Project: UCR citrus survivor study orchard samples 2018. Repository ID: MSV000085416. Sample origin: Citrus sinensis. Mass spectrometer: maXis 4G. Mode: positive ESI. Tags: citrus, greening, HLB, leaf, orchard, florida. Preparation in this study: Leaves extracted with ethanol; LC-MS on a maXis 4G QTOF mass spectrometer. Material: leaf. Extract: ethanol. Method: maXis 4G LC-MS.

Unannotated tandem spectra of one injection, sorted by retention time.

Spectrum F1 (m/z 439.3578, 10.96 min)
80.061:2 94.027:2 99.078:3 123.041:6 123.120:2 135.117:6 137.096:2 147.084:2 147.119:5 150.145:4 151.148:6 173.131:3 178.081:3 178.175:3 179.069:2 179.100:3 181.085:3 203.190:2 207.165:2 219.179:5 220.214:2 224.098:3 235.169:2 243.075:3 244.048:4 251.210:2 257.221:2 285.220:2 301.214:2 315.263:3 318.013:3 383.122:2 411.357:3 421.343:2 437.209:4 439.359:100

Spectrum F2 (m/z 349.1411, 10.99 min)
90.974:4 123.038:8 151.004:5 165.049:4 181.082:8 207.101:6 211.057:7 215.071:5 224.061:4 229.088:6 243.070:9 245.096:9 249.976:4 250.145:2 251.073:4 258.030:3 261.090:6 269.710:8 275.112:5 277.141:7 281.053:3 294.138:6 333.195:3 343.238:4 347.228:3 349.144:100

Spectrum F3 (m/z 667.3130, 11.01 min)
161.132:7 179.993:7 277.182:16 335.191:26 337.271:7 345.244:8 345.257:9 391.207:32 405.197:10 406.214:7 407.222:15 420.232:13 421.235:24 422.252:11 433.253:7 451.210:24 452.221:7 461.236:8 465.217:13 466.241:7 473.234:7 474.235:7 503.243:24 505.255:10 521.294:27 522.282:7 549.288:15 550.292:9 551.265:8 565.283:9 566.288:30 575.267:10 593.282:11 613.437:8 649.309:19 667.313:100

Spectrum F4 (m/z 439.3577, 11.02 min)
123.116:10 125.129:10 126.949:13 135.116:12 137.132:20 153.088:12 155.058:13 157.089:11 165.126:13 166.126:10 167.096:12 175.149:27 177.166:10 182.054:10 184.886:12 187.154:11 197.080:15 215.173:10 217.195:13 220.207:11 221.147:11 234.230:14 252.091:10 253.101:12 269.229:15 279.117:11 283.245:10 329.026:13 357.073:18 397.021:11 405.348:11 422.964:12 423.320:18 437.196:10 437.391:16 439.360:100

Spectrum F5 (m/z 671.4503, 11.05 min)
97.100:6 103.065:7 123.042:6 134.102:7 183.099:7 193.159:7 227.141:7 229.086:7 235.126:7 239.099:8 243.171:14 278.179:8 307.178:6 309.169:7 334.796:7 335.193:14 345.233:9 346.242:6 349.141:30 350.145:12 391.210:16 471.130:5 483.273:6 506.262:6 516.007:5 531.435:6 549.501:5 551.396:6 592.155:5 601.278:7 613.474:7 654.475:9 668.314:20 668.451:9 669.455:6 671.442:100

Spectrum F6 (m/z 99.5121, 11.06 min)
88.004:100 88.502:24 97.009:98 98.007:43 99.511:52

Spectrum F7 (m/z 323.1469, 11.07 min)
80.947:7 110.088:10 119.085:6 151.005:6 155.087:8 163.079:6 172.099:8 174.861:7 175.099:8 182.074:9 186.031:9 195.952:7 196.091:6 211.078:10 213.052:13 215.063:6 229.059:7 239.071:19 241.046:20 243.064:15 253.086:15 253.125:9 271.090:21 279.122:8 280.174:6 281.080:78 282.117:6 294.860:9 297.114:10 299.089:11 299.195:6 309.166:8 321.098:8 321.131:8 321.239:6 323.144:100

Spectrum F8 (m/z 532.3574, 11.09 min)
121.103:5 133.027:5 133.096:6 141.070:4 145.097:5 151.079:5 175.072:4 181.030:5 193.076:5 213.042:4 232.132:11 237.110:6 245.147:4 250.098:4 251.091:4 251.125:7 259.105:6 264.996:5 272.126:5 281.078:5 289.206:4 300.995:5 304.265:5 313.134:8 376.008:4 380.284:5 389.265:4 393.342:5 425.162:4 451.356:6 472.334:5 476.260:5 513.138:5 529.427:6 530.436:4 532.359:100

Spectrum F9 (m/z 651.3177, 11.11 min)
123.042:7 185.888:6 243.164:8 403.191:8 405.219:11 407.221:8 411.099:6 429.206:7 430.214:8 433.197:10 444.228:11 447.185:11 458.239:8 459.211:8 461.191:14 473.233:6 477.227:10 484.392:7 488.235:9 499.212:7 501.231:6 502.230:7 503.241:7 504.237:9 517.240:9 517.352:7 549.292:9 552.290:7 559.271:44 560.273:19 561.285:17 579.286:10 587.272:7 633.306:27 649.289:7 651.321:100

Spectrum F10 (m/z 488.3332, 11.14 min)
80.947:4 109.069:7 115.076:4 123.043:4 131.092:4 133.085:4 157.010:5 157.090:5 174.931:7 179.072:5 184.949:6 203.037:8 207.174:6 211.074:4 226.957:4 229.047:4 229.084:6 230.088:7 244.076:4 259.091:7 269.051:5 353.145:4 367.203:4 369.190:5 375.259:4 377.229:4 384.935:4 396.812:4 427.355:10 430.370:4 446.985:4 450.008:4 485.238:6 486.210:4 486.358:4 488.333:100

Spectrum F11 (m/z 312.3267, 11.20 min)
137.132:13 143.988:14 158.031:7 173.095:10 181.085:27 183.086:11 185.126:9 188.969:5 191.033:8 203.038:7 212.071:6 215.067:8 215.988:10 216.038:9 217.050:7 221.112:11 223.070:11 233.027:11 241.049:11 241.157:12 243.062:16 256.063:12 256.111:11 257.076:21 269.074:6 271.088:5 279.160:8 310.119:11 312.328:100

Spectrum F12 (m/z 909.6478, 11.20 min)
123.044:7 136.046:6 144.982:7 154.016:7 163.112:5 199.016:5 221.104:7 241.081:5 253.113:8 255.117:6 255.154:6 267.214:5 272.937:5 289.184:6 311.136:5 323.997:5 346.868:5 436.972:5 441.167:5 476.039:6 519.266:6 521.016:7 547.395:5 581.344:9 583.120:5 587.547:5 621.420:5 629.156:5 637.130:7 643.275:14 708.032:5 744.359:5 751.351:5 852.408:6 907.811:5 909.652:100

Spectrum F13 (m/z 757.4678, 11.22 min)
79.053:6 81.069:6 111.042:6 135.121:9 137.054:23 140.067:6 145.102:7 149.097:11 161.095:9 163.116:10 175.113:7 176.158:6 189.013:7 201.020:6 203.177:8 213.161:11 217.199:6 231.172:20 249.185:19 255.113:6 277.180:63 278.185:19 337.287:13 351.218:12 385.178:7 429.170:6 470.145:6 504.174:8 613.448:100 614.450:33 615.450:16 631.443:11 631.477:11 632.467:8 677.231:8 699.219:6

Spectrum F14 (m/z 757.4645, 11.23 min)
135.117:11 137.059:55 138.061:9 149.054:6 151.071:7 161.096:5 165.126:6 167.064:7 175.144:5 179.102:9 193.119:5 193.192:6 204.185:8 213.166:5 231.177:7 249.062:5 249.181:9 277.181:58 282.086:6 295.188:6 322.966:5 329.143:7 333.168:5 351.216:12 423.240:7 427.226:6 519.230:6 613.210:6 613.447:100 614.445:34 615.458:13 631.456:29 632.472:19 677.232:6 687.211:8 757.465:7

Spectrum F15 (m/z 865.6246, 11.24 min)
95.087:5 107.084:5 123.043:5 155.972:4 165.121:6 173.007:5 174.995:5 179.064:5 186.084:5 219.130:5 241.042:4 242.842:5 253.194:6 275.117:8 287.012:6 337.126:5 337.800:5 343.108:4 359.169:5 377.264:7 379.174:5 399.860:4 403.194:4 412.111:5 420.993:4 457.365:5 477.244:4 480.715:4 486.356:5 489.231:4 557.269:6 577.541:6 643.287:6 797.550:5 863.549:7 865.618:100

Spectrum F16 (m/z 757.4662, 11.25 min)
97.066:11 101.057:7 123.040:7 137.060:76 138.063:7 155.011:10 159.117:6 161.131:7 163.113:11 173.134:6 177.164:7 179.108:9 181.114:7 189.167:6 193.131:7 224.160:6 231.176:6 249.185:12 255.120:6 277.180:79 279.090:6 333.168:6 337.265:24 341.075:6 388.150:6 502.219:6 517.357:6 524.420:6 613.450:100 614.453:52 615.447:13 616.460:6 631.457:15 632.312:7 632.461:12 633.453:6

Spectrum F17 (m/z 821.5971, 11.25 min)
179.062:2 187.039:2 193.083:2 196.041:1 256.865:1 260.028:2 265.037:1 301.174:1 301.225:1 310.308:2 313.276:1 323.156:1 342.351:1 375.984:1 383.953:1 385.188:2 419.227:1 428.256:1 429.164:2 443.259:2 452.841:1 455.054:2 475.416:1 481.334:2 483.319:1 485.356:4 487.230:2 502.370:1 574.393:1 605.074:1 691.191:2 818.178:1 818.395:2 819.435:1 819.794:2 821.594:100

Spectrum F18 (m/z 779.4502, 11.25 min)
117.097:10 123.036:8 137.060:7 138.060:11 151.076:12 185.892:8 190.901:8 227.031:7 233.010:7 239.114:7 271.155:7 277.183:7 305.167:7 323.153:7 335.141:9 337.160:7 351.226:10 394.261:7 397.215:10 407.151:7 447.322:9 496.091:7 519.402:7 552.604:7 579.982:7 581.170:8 591.180:8 597.418:7 653.442:69 654.440:17 655.453:7 658.129:7 738.538:9 775.523:8 777.568:100 779.450:98

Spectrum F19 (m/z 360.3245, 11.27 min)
80.943:3 99.043:5 103.015:5 121.107:6 123.042:4 149.097:4 164.070:5 176.113:5 184.884:3 185.867:3 197.082:6 197.111:4 213.050:4 214.063:3 226.946:3 256.130:3 257.085:3 258.084:3 298.049:4 299.130:4 307.021:3 312.130:3 314.766:4 340.100:5 358.181:3 358.266:9 358.368:11 360.327:100

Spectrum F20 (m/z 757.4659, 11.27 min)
89.060:4 90.065:5 95.090:5 137.058:21 138.065:5 138.135:6 142.079:4 158.966:5 163.112:5 175.144:5 184.888:5 202.103:5 211.087:7 217.128:6 223.090:4 231.182:6 233.073:6 249.177:5 250.193:9 277.119:4 277.180:30 278.208:5 323.139:4 342.856:6 361.289:5 406.782:6 425.235:5 503.309:5 601.174:5 613.453:100 614.454:53 615.446:16 631.460:16 632.460:9 696.737:6 755.446:4

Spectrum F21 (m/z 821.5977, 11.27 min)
162.916:8 262.084:5 265.107:8 267.098:7 278.184:7 281.087:6 284.974:7 296.152:5 297.169:6 324.139:8 339.085:5 343.153:6 349.176:6 350.148:4 370.146:6 415.045:4 416.081:4 424.143:5 457.230:4 459.245:6 480.357:9 481.370:8 483.352:5 484.301:5 485.205:10 485.371:11 487.375:6 501.992:8 559.519:5 619.487:6 651.354:6 690.669:5 727.032:6 818.616:5 819.609:6 821.599:100

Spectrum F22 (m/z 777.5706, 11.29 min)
89.059:2 95.077:1 152.922:2 179.144:2 181.079:2 184.891:2 190.018:2 226.955:2 237.154:1 295.187:2 295.241:2 318.171:2 323.145:2 335.188:2 339.184:2 401.126:2 439.339:2 441.127:3 441.214:2 443.391:3 461.982:2 469.235:1 474.192:2 502.258:1 521.385:2 538.414:2 613.446:2 615.503:2 650.621:2 652.589:2 653.442:11 654.435:4 737.017:2 758.523:2 775.424:2 777.573:100

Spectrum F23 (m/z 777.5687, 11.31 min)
125.096:5 148.998:9 155.082:4 165.051:4 169.072:6 241.019:4 244.220:6 247.026:4 255.144:4 265.286:4 269.098:4 293.997:5 317.932:6 328.184:4 332.998:4 335.190:4 335.984:4 337.148:4 337.275:6 387.216:4 437.183:5 439.254:5 476.150:4 499.184:5 553.286:5 571.389:4 595.383:4 653.440:18 653.601:4 654.430:6 660.177:4 675.509:4 734.597:4 774.401:5 775.269:4 777.573:100

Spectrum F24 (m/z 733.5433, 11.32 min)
81.069:2 130.161:2 200.034:1 211.095:2 234.125:1 266.133:1 274.113:1 295.198:1 305.133:1 333.162:1 333.203:1 335.139:1 335.831:1 351.140:1 358.167:1 383.075:2 404.189:1 433.082:1 437.194:2 444.133:1 448.182:1 479.473:2 485.412:2 494.396:2 517.267:1 518.406:2 527.845:2 576.272:1 588.558:1 591.314:2 604.533:2 642.539:1 713.251:1 729.522:2 731.357:2 733.544:100

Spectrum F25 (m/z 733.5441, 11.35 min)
85.063:6 104.082:5 111.116:5 117.089:8 123.041:6 138.067:6 169.045:6 175.133:7 184.074:4 193.102:4 223.095:8 233.183:7 271.117:6 304.983:5 307.155:7 348.110:6 363.182:5 378.208:5 378.243:6 423.112:4 441.216:6 443.191:5 462.354:6 473.219:5 521.724:4 583.271:6 603.543:8 658.511:5 673.534:5 690.663:5 701.679:5 716.550:5 730.095:5 730.498:6 731.566:7 733.542:100

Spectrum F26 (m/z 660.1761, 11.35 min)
164.076:8 168.104:4 191.026:6 201.162:6 209.796:5 223.086:6 245.217:5 279.155:5 281.128:5 292.089:4 295.184:5 302.798:5 325.128:6 334.071:5 335.134:9 335.223:6 336.188:6 337.108:6 345.245:4 351.211:6 399.154:4 403.192:16 459.142:5 537.521:4 546.084:4 562.085:5 575.499:6 578.261:4 601.401:5 605.369:6 632.134:5 646.176:4 656.445:5 657.506:5 658.487:4 660.172:100

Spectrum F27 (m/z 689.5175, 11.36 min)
81.056:1 139.070:1 141.019:2 175.008:1 180.111:1 193.081:1 206.053:3 251.096:1 266.057:1 269.108:1 311.177:1 313.118:1 333.835:2 349.145:2 350.152:3 350.731:1 361.131:1 364.081:1 378.413:2 385.176:1 410.987:1 420.334:1 422.801:1 433.233:1 449.357:1 462.335:1 468.199:1 520.157:1 521.443:1 525.157:1 589.133:1 613.116:1 682.080:1 686.450:1 687.520:1 689.516:100

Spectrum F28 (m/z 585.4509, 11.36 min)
80.946:12 83.087:12 85.065:20 107.086:26 138.100:12 145.100:14 147.114:15 171.115:11 184.987:12 201.048:13 215.181:12 224.209:12 231.173:12 243.217:11 245.120:16 251.180:13 254.107:16 255.117:14 258.107:13 261.227:13 287.108:14 301.252:16 335.253:21 349.153:20 353.259:13 411.192:22 421.324:11 425.227:13 461.288:15 473.378:12 475.337:16 486.480:11 529.455:12 567.452:18 569.440:12 585.453:100

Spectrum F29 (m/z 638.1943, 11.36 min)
123.041:18 137.061:11 174.012:11 185.009:11 195.101:13 263.124:13 311.155:11 413.081:13 415.113:12 448.104:11 452.105:13 453.103:13 455.117:20 464.226:13 466.127:14 490.070:13 495.155:11 505.024:13 524.585:11 534.119:26 536.149:11 539.236:12 562.143:13 564.123:14 564.163:61 566.157:17 567.142:11 582.181:16 610.200:83 611.204:29 612.192:51 613.201:13 635.171:23 635.303:23 635.463:16 638.194:100

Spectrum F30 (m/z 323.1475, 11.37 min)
116.970:10 124.119:12 131.087:9 135.044:9 153.073:13 184.891:25 185.058:9 197.061:31 200.078:9 203.181:9 213.053:20 215.018:10 215.898:15 229.049:13 231.209:13 236.135:19 238.001:13 239.069:55 241.049:10 243.062:17 243.896:13 255.066:25 259.104:13 259.893:12 262.191:16 266.048:13 267.100:23 271.096:17 280.905:13 281.077:22 281.112:19 282.085:13 285.116:17 289.232:13 297.119:18 323.150:100

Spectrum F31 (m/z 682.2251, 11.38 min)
193.086:6 227.125:5 239.124:6 255.102:5 265.015:5 282.278:6 312.057:5 329.156:6 463.108:11 465.111:12 478.113:6 479.089:5 479.129:11 480.116:5 492.099:10 493.107:16 493.155:7 494.104:6 494.157:34 495.111:10 495.151:11 496.155:22 497.159:9 506.116:18 507.125:20 508.129:10 520.131:17 521.140:19 522.151:11 588.937:6 622.201:100 623.206:40 624.194:41 625.204:9 652.184:6 682.224:34

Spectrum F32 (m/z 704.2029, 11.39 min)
82.031:4 85.100:4 119.085:5 123.042:11 137.056:9 186.130:4 191.068:3 194.052:6 217.023:4 237.107:6 239.238:5 251.072:3 265.247:4 299.691:4 310.071:4 312.297:4 313.294:6 349.142:3 445.313:4 447.001:4 484.842:4 498.820:4 526.281:5 539.162:5 574.518:7 575.286:4 575.498:6 577.518:12 578.523:6 579.516:4 638.482:5 641.156:4 701.473:8 701.563:5 702.523:4 704.203:100

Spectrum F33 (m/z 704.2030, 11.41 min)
81.068:2 124.047:5 141.092:2 165.166:3 182.127:3 182.915:3 193.079:3 214.944:3 217.119:2 221.115:2 227.023:2 237.148:5 251.129:2 269.078:2 275.083:2 283.115:2 305.841:2 311.130:3 325.164:2 329.154:5 351.167:2 373.262:3 395.226:2 404.290:3 491.132:3 520.143:3 520.945:2 576.534:2 577.519:7 578.537:3 615.527:2 616.306:3 702.058:3 702.340:2 702.693:3 704.203:100

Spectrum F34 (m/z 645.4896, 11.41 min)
81.071:8 95.088:5 123.113:4 125.051:5 135.119:4 138.065:4 153.124:6 154.067:4 179.066:5 254.978:5 295.889:5 298.977:4 313.263:10 314.276:10 327.137:5 329.150:4 331.097:5 335.189:13 337.271:4 363.170:4 367.849:4 377.064:5 391.216:12 391.301:4 392.212:10 417.366:4 432.197:5 439.228:4 461.216:4 481.233:4 519.408:18 520.414:28 589.459:4 642.485:4 643.292:12 645.492:100

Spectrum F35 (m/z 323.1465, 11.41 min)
115.051:7 121.104:7 126.963:8 128.061:7 155.144:9 160.120:9 175.152:8 184.088:9 187.036:14 189.074:8 196.050:8 197.043:10 209.874:11 210.069:11 211.078:8 217.050:8 228.867:8 229.044:10 230.968:10 232.020:10 239.073:12 241.051:19 274.170:7 281.000:8 281.044:12 281.079:40 282.087:21 283.083:7 284.907:8 285.111:14 295.137:8 297.126:8 299.087:9 311.129:8 321.171:8 323.149:100

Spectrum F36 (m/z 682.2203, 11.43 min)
197.075:3 349.137:4 463.097:5 465.109:6 479.127:14 480.127:7 491.102:4 492.100:18 493.112:9 494.097:8 494.153:43 495.152:18 496.150:19 497.159:14 505.105:7 506.119:16 507.116:5 508.119:10 509.105:4 520.139:16 521.142:11 522.144:12 534.155:6 535.146:3 537.166:3 594.314:5 595.223:4 622.200:100 623.204:48 624.201:48 625.197:14 626.210:6 650.195:3 682.218:52

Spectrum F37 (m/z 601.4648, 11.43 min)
81.030:4 97.063:2 123.120:3 125.055:2 161.135:3 170.088:2 181.085:2 183.064:2 197.037:2 204.132:2 243.178:2 245.231:2 259.031:2 264.239:2 264.703:2 266.086:3 279.155:3 281.133:2 321.186:2 338.077:3 345.238:5 353.192:2 360.320:2 431.193:2 438.117:2 483.178:2 498.221:2 502.383:2 514.674:2 519.245:2 532.409:2 547.222:2 563.152:3 599.260:17 599.501:7 601.469:100

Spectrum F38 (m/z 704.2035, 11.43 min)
95.081:6 137.107:4 155.009:7 157.058:6 158.992:5 159.119:5 168.992:7 221.110:5 226.946:5 228.936:4 229.078:5 244.104:5 253.134:5 288.133:5 333.268:5 384.263:5 440.240:5 443.396:5 463.132:6 471.272:4 535.052:5 565.265:5 566.265:5 574.481:9 575.507:18 576.291:4 576.468:5 576.510:7 577.524:16 578.514:12 593.307:6 642.531:6 701.331:8 701.370:9 702.512:6 704.208:100

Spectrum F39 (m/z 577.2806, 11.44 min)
162.811:3 244.185:5 323.152:4 328.076:3 335.129:3 349.141:34 350.152:9 364.123:3 391.191:6 392.196:7 405.207:6 406.214:10 418.216:3 421.240:16 432.193:3 446.161:3 446.197:4 447.186:7 448.224:3 449.226:5 459.225:3 461.194:9 475.217:4 476.222:6 487.267:4 488.211:6 503.242:29 504.247:14 521.256:3 549.226:3 549.289:36 550.287:19 551.293:8 574.468:6 575.508:4 577.282:100

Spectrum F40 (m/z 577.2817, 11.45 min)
253.103:5 271.059:4 321.148:4 323.141:4 347.130:4 349.144:19 350.143:4 360.146:5 390.179:11 391.192:5 401.170:4 405.207:13 406.219:5 421.237:21 433.241:3 437.249:5 446.226:3 446.664:4 447.246:6 460.184:5 460.238:4 476.218:5 476.251:4 477.226:4 487.219:4 489.231:4 503.242:23 504.237:10 521.258:4 534.266:3 549.288:42 550.293:25 551.284:6 574.299:5 575.381:7 577.283:100
